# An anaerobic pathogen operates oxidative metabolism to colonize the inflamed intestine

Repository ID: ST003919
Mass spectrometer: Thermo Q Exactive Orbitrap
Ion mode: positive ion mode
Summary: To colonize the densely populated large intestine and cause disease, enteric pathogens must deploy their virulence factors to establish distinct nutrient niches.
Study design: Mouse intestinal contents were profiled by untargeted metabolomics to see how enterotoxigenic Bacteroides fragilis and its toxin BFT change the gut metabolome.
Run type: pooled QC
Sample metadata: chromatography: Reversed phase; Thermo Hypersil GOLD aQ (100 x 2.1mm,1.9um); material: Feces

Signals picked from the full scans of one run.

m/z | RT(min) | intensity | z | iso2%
113.071 | 1.07 | 1.1e6 | - | -
494.209 | 1.07 | 1.1e6 | - | -
190.119 | 1.07 | 1.1e6 | - | -
359.167 | 1.07 | 9.0e5 | - | -
335.120 | 1.07 | 9.0e5 | - | -
235.092 | 1.08 | 7.3e6 | 1 | -
269.113 | 1.08 | 6.8e6 | 1 | -
246.108 | 1.08 | 5.3e6 | - | -
369.150 | 1.08 | 3.5e6 | 1 | -
123.055 | 1.08 | 3.2e6 | - | -
202.071 | 1.08 | 3.1e6 | - | -
138.055 | 1.08 | 2.5e6 | - | -
249.108 | 1.08 | 2.2e6 | - | -
173.042 | 1.08 | 2.2e6 | - | -
244.079 | 1.08 | 1.8e6 | - | -
245.113 | 1.08 | 1.7e6 | - | -
212.113 | 1.08 | 1.7e6 | - | -
245.136 | 1.08 | 1.6e6 | - | -
335.156 | 1.08 | 1.4e6 | - | -
85.029 | 1.08 | 1.4e6 | - | -
163.060 | 1.08 | 1.3e6 | - | -
144.066 | 1.08 | 1.3e6 | - | -
145.108 | 1.08 | 1.2e6 | - | -
218.125 | 1.08 | 1.2e6 | - | -
261.108 | 1.08 | 1.0e6 | - | -
339.140 | 1.08 | 9.4e5 | - | -
343.124 | 1.08 | 9.3e5 | - | -
162.076 | 1.08 | 3.8e6 | - | -
171.076 | 1.08 | 3.6e6 | - | -
310.113 | 1.08 | 3.4e6 | - | -
249.156 | 1.08 | 2.1e6 | - | -
351.176 | 1.08 | 1.8e6 | - | -
375.224 | 1.08 | 1.5e6 | - | -
329.157 | 1.08 | 1.4e6 | - | -
310.176 | 1.08 | 1.3e6 | - | -
172.072 | 1.08 | 1.3e6 | - | -
127.039 | 1.08 | 1.1e6 | - | -
505.177 | 1.08 | 1.0e6 | - | -
208.653 | 1.08 | 9.8e5 | - | -
373.172 | 1.08 | 8.4e5 | - | -
767.256 | 1.08 | 8.2e5 | - | -
407.177 | 1.08 | 7.7e5 | - | -
222.097 | 1.08 | 5.8e6 | 1 | -
191.103 | 1.08 | 5.1e6 | 1 | -
70.065 | 1.08 | 4.6e6 | - | -
186.076 | 1.08 | 2.6e6 | - | -
264.091 | 1.08 | 1.8e6 | - | -
322.124 | 1.08 | 1.0e6 | - | -
200.103 | 1.08 | 8.5e5 | - | -
291.130 | 1.08 | 8.1e5 | - | -
117.068 | 1.08 | 7.7e5 | - | -
160.097 | 1.09 | 4.2e6 | - | -
219.098 | 1.09 | 4.1e6 | - | -
377.130 | 1.09 | 3.2e6 | 1 | -
320.145 | 1.09 | 2.8e6 | - | -
198.087 | 1.09 | 2.7e6 | - | -
337.160 | 1.09 | 2.1e6 | - | -
143.082 | 1.09 | 2.0e6 | - | -
330.140 | 1.09 | 2.0e6 | - | -
246.061 | 1.09 | 1.2e6 | - | -
363.114 | 1.09 | 1.2e6 | - | -
202.119 | 1.09 | 1.2e6 | - | -
322.143 | 1.09 | 9.8e5 | - | -
206.152 | 1.09 | 9.4e5 | - | -
158.081 | 1.09 | 9.0e5 | - | -
238.155 | 1.09 | 8.7e5 | - | -
239.139 | 1.09 | 8.5e5 | - | -
272.135 | 1.09 | 7.7e5 | - | -
134.118 | 1.09 | 4.9e6 | - | -
357.152 | 1.09 | 1.9e6 | - | -
220.082 | 1.09 | 1.7e6 | - | -
200.139 | 1.09 | 1.2e6 | - | -
306.159 | 1.09 | 1.1e6 | - | -
305.145 | 1.09 | 1.1e6 | - | -
150.078 | 1.09 | 8.6e5 | - | -
140.071 | 1.10 | 5.5e6 | 1 | -
314.109 | 1.10 | 5.1e6 | 1 | -
138.055 | 1.10 | 3.7e6 | - | -
313.114 | 1.10 | 2.0e6 | - | -
201.087 | 1.10 | 1.8e6 | - | -
174.113 | 1.10 | 1.7e6 | - | -
190.144 | 1.10 | 1.6e6 | - | -
72.081 | 1.10 | 1.5e6 | - | -
508.225 | 1.10 | 1.4e6 | - | -
191.049 | 1.10 | 1.1e6 | - | -
330.117 | 1.10 | 1.1e6 | - | -
292.114 | 1.10 | 6.2e6 | - | -
350.119 | 1.10 | 5.2e6 | - | -
238.038 | 1.10 | 4.5e6 | 1 | -
349.135 | 1.10 | 4.4e6 | 1 | -
175.108 | 1.10 | 2.9e6 | - | -
217.118 | 1.10 | 2.3e6 | - | -
258.145 | 1.10 | 2.1e6 | - | -
487.178 | 1.10 | 2.0e6 | - | -
173.092 | 1.10 | 1.6e6 | - | -
236.149 | 1.10 | 1.2e6 | - | -
140.082 | 1.10 | 1.0e6 | - | -
492.193 | 1.10 | 1.0e6 | - | -
356.181 | 1.10 | 9.8e5 | - | -
211.071 | 1.10 | 9.0e5 | - | -
170.081 | 1.10 | 8.4e5 | - | -
465.183 | 1.10 | 8.0e5 | - | -
339.176 | 1.11 | 7.4e6 | 1 | -
242.113 | 1.11 | 2.7e6 | - | -
622.255 | 1.11 | 1.8e6 | - | -
321.112 | 1.11 | 1.7e6 | - | -
188.121 | 1.11 | 1.4e6 | - | -
260.124 | 1.11 | 1.3e6 | - | -
301.143 | 1.11 | 1.2e6 | - | -
460.202 | 1.11 | 1.1e6 | - | -
242.102 | 1.11 | 8.7e5 | - | -
436.167 | 1.11 | 7.7e5 | - | -
144.102 | 1.11 | 2.9e6 | - | -
434.152 | 1.11 | 1.6e6 | - | -
318.129 | 1.11 | 1.6e6 | - | -
255.145 | 1.11 | 1.5e6 | - | -
206.165 | 1.11 | 1.2e6 | - | -
278.123 | 1.11 | 1.2e6 | - | -
216.098 | 1.11 | 2.4e6 | - | -
83.050 | 1.11 | 2.0e6 | - | -
154.050 | 1.11 | 1.8e6 | - | -
82.066 | 1.11 | 1.3e6 | - | -
448.167 | 1.11 | 9.7e5 | - | -
406.157 | 1.11 | 9.6e5 | - | -
375.235 | 1.11 | 8.2e5 | - | -
222.054 | 1.11 | 7.7e5 | - | -
124.039 | 1.12 | 5.7e6 | - | -
391.146 | 1.12 | 2.8e6 | - | -
383.229 | 1.12 | 2.7e6 | - | -
119.083 | 1.12 | 1.9e6 | - | -
206.085 | 1.12 | 1.5e6 | - | -
228.050 | 1.12 | 1.4e6 | - | -
338.182 | 1.12 | 1.2e6 | - | -
374.240 | 1.12 | 1.1e6 | - | -
317.109 | 1.12 | 1.0e6 | - | -
344.156 | 1.12 | 9.6e5 | - | -
232.129 | 1.12 | 8.7e5 | - | -
379.182 | 1.12 | 7.9e5 | - | -
141.066 | 1.12 | 6.9e6 | - | -
263.124 | 1.12 | 2.8e6 | 1 | -
170.092 | 1.12 | 1.6e6 | - | -
334.161 | 1.12 | 1.3e6 | - | -
204.033 | 1.12 | 1.3e6 | - | -
285.108 | 1.12 | 1.2e6 | - | -
341.182 | 1.12 | 1.1e6 | - | -
273.156 | 1.12 | 8.2e5 | - | -
172.108 | 1.12 | 7.9e5 | - | -
152.057 | 1.13 | 6.8e6 | 1 | -
192.118 | 1.13 | 1.6e6 | - | -
187.624 | 1.13 | 1.1e6 | - | -
269.136 | 1.13 | 1.0e6 | - | -
360.104 | 1.13 | 9.2e5 | - | -
131.104 | 1.13 | 7.9e5 | - | -
212.103 | 1.13 | 4.4e6 | 1 | -
286.140 | 1.13 | 3.1e6 | 1 | -
407.141 | 1.13 | 2.0e6 | - | -
136.062 | 1.13 | 1.8e6 | - | -
158.093 | 1.13 | 1.7e6 | - | -
184.061 | 1.13 | 1.6e6 | - | -
187.071 | 1.13 | 1.6e6 | - | -
370.136 | 1.13 | 1.5e6 | - | -
269.161 | 1.13 | 1.3e6 | - | -
241.130 | 1.13 | 1.2e6 | - | -
378.114 | 1.14 | 8.7e6 | 1 | -
128.071 | 1.14 | 7.1e6 | 1 | -
187.108 | 1.14 | 5.5e6 | 1 | -
277.103 | 1.14 | 3.8e6 | - | -
361.182 | 1.14 | 2.8e6 | - | -
205.118 | 1.14 | 2.6e6 | - | -
259.104 | 1.14 | 1.9e6 | - | -
268.104 | 1.14 | 1.5e6 | - | -
323.181 | 1.14 | 1.2e6 | - | -
294.118 | 1.14 | 1.0e6 | - | -
184.072 | 1.14 | 5.4e6 | 1 | -
305.134 | 1.14 | 2.6e6 | 1 | -
333.140 | 1.14 | 1.7e6 | - | -
336.140 | 1.14 | 1.6e6 | - | -
252.171 | 1.14 | 1.5e6 | 1 | -
95.061 | 1.14 | 1.2e6 | - | -
296.099 | 1.14 | 1.1e6 | - | -
435.136 | 1.14 | 8.5e5 | - | -
312.083 | 1.14 | 7.9e5 | - | -
260.197 | 1.15 | 7.6e6 | 1 | -
123.055 | 1.15 | 7.0e6 | 1 | -
332.156 | 1.15 | 6.6e6 | 1 | -
130.602 | 1.15 | 5.5e6 | - | -
307.150 | 1.15 | 4.9e6 | 1 | -
245.077 | 1.15 | 3.7e6 | 1 | -
142.069 | 1.15 | 2.8e6 | - | -
246.181 | 1.15 | 2.7e6 | 1 | -
228.098 | 1.15 | 2.4e6 | - | -
264.071 | 1.15 | 2.3e6 | - | -
222.087 | 1.15 | 1.3e6 | - | -
309.129 | 1.15 | 7.7e5 | - | -
83.061 | 1.15 | 7.7e5 | - | -
217.130 | 1.15 | 5.0e6 | 1 | -
206.102 | 1.15 | 2.3e6 | - | -
173.129 | 1.15 | 1.6e6 | - | -
520.188 | 1.15 | 1.1e6 | - | -
374.203 | 1.15 | 1.1e6 | - | -
368.156 | 1.15 | 1.1e6 | - | -
282.120 | 1.15 | 9.0e5 | - | -
455.188 | 1.15 | 8.3e5 | - | -
174.087 | 1.15 | 3.7e6 | - | -
292.103 | 1.15 | 3.4e6 | 1 | -
348.176 | 1.15 | 3.2e6 | - | -
217.155 | 1.15 | 1.2e6 | - | -
284.099 | 1.15 | 1.2e6 | - | -
228.146 | 1.15 | 8.3e5 | - | -
277.139 | 1.16 | 4.1e6 | 1 | -
306.130 | 1.16 | 3.8e6 | 1 | -
255.134 | 1.16 | 2.6e6 | 1 | -
246.145 | 1.16 | 2.1e6 | - | -
86.097 | 1.16 | 1.4e6 | - | -
317.146 | 1.16 | 1.2e6 | - | -
331.125 | 1.16 | 9.7e5 | - | -
105.068 | 1.16 | 8.9e5 | - | -
360.176 | 1.16 | 8.0e5 | - | -
250.129 | 1.16 | 7.8e5 | - | -
186.087 | 1.16 | 6.1e6 | 1 | -
288.203 | 1.16 | 3.9e6 | 1 | -
260.161 | 1.16 | 3.5e6 | 1 | -
144.605 | 1.16 | 2.9e6 | - | -
233.113 | 1.16 | 2.7e6 | 1 | -
102.091 | 1.16 | 2.2e6 | - | -
331.161 | 1.16 | 2.0e6 | - | -
364.135 | 1.16 | 1.9e6 | - | -
363.151 | 1.16 | 1.7e6 | - | -
386.166 | 1.16 | 1.6e6 | - | -
359.192 | 1.16 | 1.4e6 | - | -
405.162 | 1.16 | 1.2e6 | - | -
274.187 | 1.16 | 1.2e6 | - | -
224.139 | 1.16 | 1.1e6 | - | -
347.156 | 1.16 | 1.0e6 | - | -
462.183 | 1.16 | 1.0e6 | - | -
385.124 | 1.16 | 9.7e5 | - | -
121.040 | 1.16 | 9.4e5 | - | -
393.161 | 1.16 | 8.6e5 | - | -
146.092 | 1.17 | 8.5e6 | 1 | -
392.130 | 1.17 | 6.8e6 | 1 | -
264.108 | 1.17 | 2.8e6 | 1 | -
507.157 | 1.17 | 2.5e6 | 1 | -
275.124 | 1.17 | 2.0e6 | - | -
421.156 | 1.17 | 2.0e6 | 1 | -
203.139 | 1.17 | 1.5e6 | - | -
308.170 | 1.17 | 1.3e6 | - | -
180.100 | 1.17 | 1.3e6 | - | -
345.177 | 1.17 | 1.2e6 | - | -
478.178 | 1.17 | 1.2e6 | - | -
195.124 | 1.17 | 9.3e5 | - | -
238.092 | 1.17 | 8.5e5 | - | -
275.135 | 1.17 | 8.0e5 | - | -
334.124 | 1.17 | 7.3e6 | 1 | -
173.092 | 1.17 | 5.4e6 | - | -
219.134 | 1.17 | 4.6e6 | 1 | -
203.103 | 1.17 | 3.0e6 | - | -
274.103 | 1.17 | 3.0e6 | - | -
301.151 | 1.17 | 2.9e6 | 1 | -
230.114 | 1.17 | 2.7e6 | 1 | -
446.152 | 1.17 | 1.7e6 | - | -
186.113 | 1.17 | 1.3e6 | - | -
449.151 | 1.17 | 1.2e6 | - | -
155.082 | 1.17 | 1.1e6 | - | -
303.155 | 1.17 | 1.0e6 | - | -
302.098 | 1.17 | 1.0e6 | - | -
261.145 | 1.17 | 9.4e5 | - | -
166.121 | 1.17 | 9.0e5 | - | -
130.098 | 1.18 | 5.1e6 | - | -
162.076 | 1.18 | 4.3e6 | - | -
145.134 | 1.18 | 4.0e6 | 1 | -
290.135 | 1.18 | 2.0e6 | 1 | -
302.135 | 1.18 | 1.3e6 | - | -
190.119 | 1.18 | 1.1e6 | - | -
273.119 | 1.18 | 1.0e6 | - | -
389.130 | 1.18 | 7.8e5 | - | -
156.066 | 1.18 | 4.3e6 | - | -
280.139 | 1.18 | 1.9e6 | - | -
125.130 | 1.18 | 1.4e6 | - | -
244.129 | 1.18 | 1.3e6 | - | -
128.082 | 1.18 | 7.7e5 | - | -
356.155 | 1.18 | 1.7e6 | 1 | 18
192.160 | 1.18 | 8.7e5 | - | -
375.151 | 1.18 | 8.3e5 | - | -
409.182 | 1.19 | 7.8e5 | - | -
204.123 | 1.19 | 5.5e6 | 1 | -
247.129 | 1.19 | 4.4e6 | 1 | -
190.107 | 1.19 | 4.1e6 | 1 | -
218.102 | 1.19 | 8.3e5 | - | -
231.098 | 1.20 | 1.9e6 | - | -
231.134 | 1.20 | 1.1e6 | - | -
215.139 | 1.20 | 9.4e5 | - | -
256.093 | 1.21 | 2.1e6 | - | -
188.092 | 1.21 | 2.9e6 | 1 | -
291.082 | 1.21 | 8.3e5 | - | -
254.125 | 1.22 | 1.1e6 | 1 | -
259.129 | 1.24 | 3.5e6 | 1 | -
274.092 | 1.24 | 3.0e6 | 1 | -
176.055 | 1.25 | 8.0e5 | - | -
130.086 | 1.26 | 3.9e6 | - | -
208.064 | 1.27 | 2.2e6 | 1 | 36
126.136 | 1.28 | 6.6e6 | - | -
153.041 | 1.28 | 7.9e5 | - | -
160.061 | 1.29 | 5.0e6 | 1 | -
130.086 | 1.29 | 4.5e6 | - | -
150.055 | 1.29 | 9.7e5 | 1 | -
146.118 | 1.30 | 1.4e6 | - | -
140.034 | 1.30 | 1.1e6 | - | -
168.066 | 1.31 | 2.4e6 | 1 | -
303.119 | 1.31 | 4.1e6 | 1 | -
130.086 | 1.32 | 5.2e6 | - | -
133.032 | 1.32 | 2.0e6 | 1 | 5
98.512 | 1.32 | 8.7e5 | - | -
393.286 | 1.33 | 1.1e6 | 1 | -
130.086 | 1.33 | 5.4e6 | - | -
141.959 | 1.34 | 8.2e5 | - | -
222.656 | 1.35 | 1.0e6 | 2 | -
392.130 | 1.36 | 2.7e6 | 1 | -
173.092 | 1.36 | 1.5e6 | 1 | -
303.155 | 1.37 | 1.2e6 | 1 | -
361.172 | 1.37 | 6.8e6 | 1 | 2
417.187 | 1.37 | 1.1e6 | - | -
282.120 | 1.38 | 2.6e6 | 1 | -
192.118 | 1.38 | 2.5e6 | - | -
284.099 | 1.38 | 8.9e5 | - | -
158.118 | 1.38 | 8.6e5 | 1 | -
105.068 | 1.38 | 3.8e6 | - | -
274.103 | 1.38 | 1.2e6 | 1 | -
365.139 | 1.39 | 1.8e6 | 1 | -
128.071 | 1.39 | 1.3e6 | - | -
421.157 | 1.39 | 8.6e5 | - | -
321.129 | 1.39 | 4.4e6 | 1 | -
334.124 | 1.39 | 3.4e6 | 1 | -
264.134 | 1.39 | 2.0e6 | - | -
190.119 | 1.39 | 1.3e6 | - | -
280.139 | 1.39 | 1.0e6 | - | -
507.157 | 1.39 | 1.0e6 | - | -
173.129 | 1.40 | 2.5e6 | - | -
192.160 | 1.40 | 1.6e6 | - | -
272.658 | 1.40 | 1.2e6 | - | -
385.124 | 1.40 | 8.8e5 | - | -
288.203 | 1.40 | 7.1e6 | 1 | -
144.605 | 1.40 | 7.0e6 | - | -
175.119 | 1.40 | 4.2e6 | - | -
180.100 | 1.40 | 2.7e6 | - | -
102.092 | 1.40 | 2.2e6 | - | -
171.149 | 1.40 | 8.7e5 | - | -
202.623 | 1.40 | 7.8e5 | - | -
301.151 | 1.40 | 8.7e6 | 1 | -
166.073 | 1.40 | 4.5e6 | - | -
190.108 | 1.40 | 3.7e6 | 1 | -
201.627 | 1.40 | 2.3e6 | - | -
86.097 | 1.40 | 2.2e6 | - | -
146.093 | 1.40 | 1.8e6 | - | -
294.689 | 1.40 | 1.6e6 | 2 | -
147.113 | 1.40 | 1.4e6 | - | -
97.076 | 1.40 | 1.3e6 | - | -
254.077 | 1.40 | 1.2e6 | - | -
243.145 | 1.40 | 1.2e6 | - | -
273.084 | 1.40 | 1.1e6 | - | -
187.132 | 1.40 | 1.0e6 | - | -
338.075 | 1.40 | 9.7e5 | - | -
202.597 | 1.40 | 8.4e5 | - | -
199.108 | 1.40 | 8.3e5 | - | -
319.140 | 1.40 | 7.9e5 | - | -
189.124 | 1.41 | 8.6e6 | 1 | -
247.129 | 1.41 | 7.4e6 | 1 | -
194.632 | 1.41 | 5.9e6 | 2 | -
231.098 | 1.41 | 5.9e6 | 1 | -
204.134 | 1.41 | 5.3e6 | 1 | -
174.118 | 1.41 | 5.2e6 | 2 | -
195.124 | 1.41 | 5.0e6 | 2 | -
188.116 | 1.41 | 4.0e6 | 2 | -
374.240 | 1.41 | 3.9e6 | 1 | -
188.092 | 1.41 | 3.8e6 | 1 | -
446.152 | 1.41 | 3.7e6 | 1 | -
288.659 | 1.41 | 3.7e6 | 2 | -
175.108 | 1.41 | 3.5e6 | - | -
317.218 | 1.41 | 3.5e6 | 1 | -
331.161 | 1.41 | 3.3e6 | - | -
215.139 | 1.41 | 3.0e6 | - | -
331.125 | 1.41 | 3.0e6 | - | -
302.135 | 1.41 | 2.8e6 | - | -
388.255 | 1.41 | 2.8e6 | 1 | -
155.082 | 1.41 | 2.7e6 | - | -
244.129 | 1.41 | 2.7e6 | - | -
345.177 | 1.41 | 2.5e6 | 1 | -
359.192 | 1.41 | 2.4e6 | - | -
254.088 | 1.41 | 2.3e6 | - | -
375.224 | 1.41 | 2.2e6 | - | -
200.103 | 1.41 | 2.1e6 | - | -
216.626 | 1.41 | 2.0e6 | - | -
290.135 | 1.41 | 2.0e6 | - | -
273.119 | 1.41 | 2.0e6 | - | -
256.093 | 1.41 | 2.0e6 | - | -
274.092 | 1.41 | 2.0e6 | - | -
286.140 | 1.41 | 2.0e6 | - | -
404.214 | 1.41 | 1.9e6 | - | -
296.099 | 1.41 | 1.8e6 | - | -
375.151 | 1.41 | 1.8e6 | - | -
231.134 | 1.41 | 1.8e6 | - | -
